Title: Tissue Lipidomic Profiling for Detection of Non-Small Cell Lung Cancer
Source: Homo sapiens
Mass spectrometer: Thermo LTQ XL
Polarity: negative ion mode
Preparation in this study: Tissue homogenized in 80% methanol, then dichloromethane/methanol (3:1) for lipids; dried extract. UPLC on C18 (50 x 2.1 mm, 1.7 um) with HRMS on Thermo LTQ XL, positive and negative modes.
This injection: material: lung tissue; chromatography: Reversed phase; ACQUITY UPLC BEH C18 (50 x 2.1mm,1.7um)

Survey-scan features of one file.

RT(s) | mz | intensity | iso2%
830 | 766.6198 | 4.0e5 | -
830 | 181.0793 | 1.7e5 | -
831 | 1182.8113 | 1.1e6 | 26
831 | 146.0237 | 6.8e5 | -
831 | 547.1466 | 5.2e5 | -
831 | 271.1038 | 2.8e5 | -
831 | 995.6695 | 2.1e5 | -
831 | 139.0058 | 1.4e5 | -
833 | 882.7055 | 5.5e5 | -
833 | 796.6287 | 4.2e5 | -
833 | 372.1403 | 2.8e5 | -
833 | 470.1269 | 2.7e5 | -
833 | 915.6907 | 2.6e5 | -
833 | 248.9603 | 2.4e5 | -
833 | 844.6094 | 1.7e5 | -
833 | 648.9149 | 1.3e5 | -
833 | 266.0884 | 1.2e5 | -
834 | 982.6979 | 4.9e5 | 27
834 | 1142.7356 | 4.6e5 | -
834 | 868.6070 | 3.9e5 | -
834 | 820.6241 | 1.8e5 | -
834 | 204.9400 | 1.7e5 | -
834 | 936.5955 | 8.5e4 | -
835 | 810.6833 | 6.4e5 | -
835 | 1194.8141 | 3.8e5 | -
835 | 939.7002 | 3.6e5 | -
835 | 900.7146 | 2.0e5 | -
835 | 992.6669 | 1.3e5 | -
835 | 102.7437 | 1.3e5 | -
835 | 366.9404 | 1.0e5 | -
836 | 776.5435 | 7.0e5 | -
836 | 648.6290 | 5.5e5 | -
836 | 938.5964 | 4.2e5 | -
836 | 888.7265 | 3.2e5 | -
836 | 664.6267 | 2.2e5 | -
836 | 1076.7011 | 1.5e5 | -
836 | 187.0969 | 1.4e5 | -
836 | 950.6957 | 1.1e5 | -
836 | 473.2838 | 1.1e5 | -
836 | 226.8011 | 9.4e4 | -
836 | 158.0350 | 8.8e4 | -
836 | 180.8587 | 8.6e4 | -
837 | 894.6221 | 1.0e6 | 21
837 | 738.6636 | 4.9e5 | -
837 | 187.9412 | 4.0e5 | -
837 | 325.0780 | 4.0e5 | -
837 | 129.0181 | 3.7e5 | -
837 | 1020.7593 | 2.6e5 | -
837 | 381.0853 | 2.0e5 | -
837 | 265.0566 | 1.8e5 | -
837 | 218.1617 | 1.1e5 | -
837 | 910.5957 | 1.1e5 | -
837 | 134.8935 | 1.1e5 | -
837 | 860.6531 | 1.0e5 | -
837 | 307.0675 | 9.6e4 | -
837 | 1057.7490 | 9.6e4 | -
837 | 724.9112 | 9.5e4 | -
837 | 174.8601 | 8.1e4 | -
838 | 788.6405 | 3.7e5 | -
838 | 279.0893 | 2.6e5 | -
838 | 111.0075 | 2.6e5 | -
838 | 940.6253 | 2.4e5 | -
838 | 294.1793 | 1.5e5 | -
838 | 962.6100 | 1.5e5 | -
838 | 622.6145 | 1.3e5 | -
838 | 988.6095 | 1.1e5 | -
838 | 278.0935 | 1.0e5 | -
838 | 311.1692 | 8.8e4 | -
838 | 177.8592 | 7.5e4 | -
840 | 929.6954 | 1.1e6 | 19
840 | 723.6271 | 7.3e5 | -
840 | 851.6784 | 5.0e5 | 52
840 | 523.5097 | 3.7e5 | -
840 | 802.6885 | 2.2e5 | -
840 | 878.6981 | 1.8e5 | -
840 | 788.5442 | 1.8e5 | -
840 | 806.6507 | 1.4e5 | -
840 | 997.6831 | 1.3e5 | -
840 | 956.5927 | 1.2e5 | -
840 | 275.9945 | 1.1e5 | -
840 | 755.6554 | 1.0e5 | -
840 | 235.9259 | 9.9e4 | -
840 | 133.0131 | 7.9e4 | -
841 | 146.0237 | 7.4e5 | -
841 | 729.6373 | 6.5e5 | -
841 | 1007.7341 | 2.3e5 | -
841 | 1032.7601 | 1.9e5 | -
841 | 813.6870 | 1.5e5 | -
841 | 131.0337 | 9.6e4 | -
842 | 702.6188 | 9.4e5 | 39
842 | 941.6954 | 9.3e5 | 13
842 | 900.7068 | 4.3e5 | -
842 | 905.7343 | 3.7e5 | -
842 | 1033.7534 | 2.5e5 | -
842 | 890.6982 | 1.6e5 | -
842 | 134.0348 | 1.0e5 | -
842 | 956.7202 | 8.8e4 | -
843 | 297.0473 | 6.9e5 | -
843 | 224.0272 | 6.3e5 | -
843 | 225.0249 | 5.6e5 | -
